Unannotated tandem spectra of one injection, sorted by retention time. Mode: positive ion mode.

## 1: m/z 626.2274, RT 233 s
73.0492;6, 147.0813;13,
149.0489;6, 161.0952;66,
237.0832;17, 238.0840;15,
281.0470;11, 283.0789;4,
285.0341;4, 295.0676;7,
299.0665;8, 341.0163;60,
341.0529;49, 355.0730;36,
357.0505;48, 359.0246;13,
359.0605;27, 369.0809;13,
415.0501;9, 429.0860;79,
429.1075;5, 431.0691;12,
431.1031;19, 439.8434;6,
443.1231;6, 449.1093;8,
449.1274;7, 502.2512;4,
503.1042;13, 518.1628;6,
519.1155;13, 519.1475;15,
535.1339;16, 558.2893;5,
591.1719;37, 626.2296;100

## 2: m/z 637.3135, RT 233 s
57.0694;1, 59.0629;7,
337.0222;1, 358.3112;1,
380.1298;1, 384.8538;1,
393.0784;1, 393.0928;2,
408.9056;2, 443.0043;1,
443.3222;1, 456.9395;2,
469.1144;5, 472.8971;1,
525.1725;5, 526.0182;1,
532.9792;2, 575.1701;1,
577.1722;1, 581.2420;20,
581.2676;5, 620.1745;1,
637.3112;100

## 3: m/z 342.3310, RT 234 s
97.1017;1, 149.1322;1,
153.0606;1, 165.0670;2,
166.0748;2, 180.9793;4,
237.9133;2, 301.0763;6,
301.1326;1, 307.2642;1,
325.2134;5, 325.3122;13,
342.3348;100

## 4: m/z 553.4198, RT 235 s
59.0621;16, 133.0863;1,
135.0589;3, 161.1288;1,
195.0340;1, 217.0236;6,
218.0222;3, 255.2274;6,
284.1748;1, 355.0583;3,
356.0680;10, 377.1906;10,
402.2635;2, 404.9983;2,
409.3926;2, 416.0529;1,
432.9566;2, 432.9727;4,
448.9819;1, 456.1470;10,
471.2629;2, 473.3593;4,
475.0266;3, 491.2517;3,
493.0442;4, 493.3567;9,
499.4510;8, 511.1848;1,
517.4549;5, 535.4606;6,
537.0038;11, 553.4169;100

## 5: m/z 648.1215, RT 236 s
73.0485;5, 135.0621;30,
197.0768;3, 400.9849;6,
402.9643;3, 418.9907;2,
462.9973;20, 475.0028;98,
493.0208;3, 525.0174;3,
537.0185;100, 553.0487;59,
613.0846;26, 631.0807;3,
631.1016;6, 648.1233;54

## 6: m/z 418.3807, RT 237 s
59.0618;43, 148.8944;2,
161.1359;3, 176.1733;11,
201.1087;6, 257.2379;13,
358.0775;15, 383.2958;12,
383.3173;28, 401.2563;8,
401.3382;47, 401.3625;16,
418.3782;100

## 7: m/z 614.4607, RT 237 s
133.0643;2, 147.0683;2,
177.0909;37, 223.0622;5,
266.9984;2, 268.9952;1,
281.0486;6, 299.2557;2,
341.0155;6, 343.0129;2,
355.0678;9, 356.0745;4,
357.0674;7, 358.0606;2,
359.0316;2, 372.1048;3,
373.1019;5, 374.0894;2,
400.9802;1, 415.0305;4,
415.2288;7, 415.2656;2,
429.1001;3, 431.0743;2,
447.1161;2, 474.9995;5,
489.0475;4, 507.0655;3,
555.1625;1, 563.0593;3,
563.0813;2, 579.0902;7,
579.1212;4, 597.1113;6,
597.4915;2, 614.4627;100

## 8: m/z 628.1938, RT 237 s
73.0482;4, 149.0442;3,
207.0319;9, 223.0633;51,
225.0425;4, 241.0739;5,
266.9990;23, 268.9782;5,
281.0509;29, 285.0095;9,
297.0821;17, 299.0612;6,
341.0176;29, 355.0693;100,
359.0274;6, 371.0999;86,
389.1109;5, 429.0880;30,
445.1194;41, 593.1567;13,
611.1665;9, 628.1920;27

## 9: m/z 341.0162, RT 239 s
73.0481;12, 91.0514;1,
128.0494;1, 152.0669;3,
161.8479;1, 165.0705;1,
196.9494;2, 218.9543;1,
229.0429;1, 254.9275;1,
259.0634;5, 265.0604;3,
281.0405;3, 296.9591;2,
324.9890;21, 341.0204;100

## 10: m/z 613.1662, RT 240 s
223.0634;33, 225.0630;19,
267.0113;24, 268.0166;12,
281.0541;18, 283.0501;19,
342.0203;3, 343.0174;10,
355.0675;66, 356.0623;23,
357.0656;100, 371.0999;85,
372.1021;18, 373.0977;87,
376.9090;14, 431.0848;8,
445.1248;16

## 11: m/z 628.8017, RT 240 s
73.0480;4, 149.0449;2,
207.0324;8, 223.0638;28,
225.0431;3, 241.0741;3,
266.9994;22, 268.9784;3,
281.0514;24, 282.0510;2,
285.0094;7, 297.0829;8,
299.0619;4, 341.0179;19,
355.0704;100, 356.0709;11,
359.0276;3, 371.1013;83,
372.1022;12, 389.1115;2,
429.0890;15, 445.1200;25,
446.1208;4, 593.1583;5,
611.1671;3

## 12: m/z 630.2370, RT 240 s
73.0483;4, 149.0440;4,
207.0314;6, 223.0634;32,
224.0633;11, 225.0600;19,
241.0733;4, 266.9986;16,
267.9991;7, 268.9955;16,
281.0511;18, 282.0518;9,
283.0487;17, 285.0088;4,
287.0058;4, 297.0816;8,
298.0824;4, 299.0768;11,
341.0167;14, 342.0178;8,
343.0158;19, 355.0698;61,
356.0703;40, 357.0681;100,
361.0255;3, 371.1012;62,
372.1022;41, 373.0995;99,
429.0877;7, 430.0877;6,
431.0863;25, 445.1196;13,
446.1197;11, 447.1184;41,
595.1567;17, 613.1663;11

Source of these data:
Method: positive ion mode
Run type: pooled QC
Study: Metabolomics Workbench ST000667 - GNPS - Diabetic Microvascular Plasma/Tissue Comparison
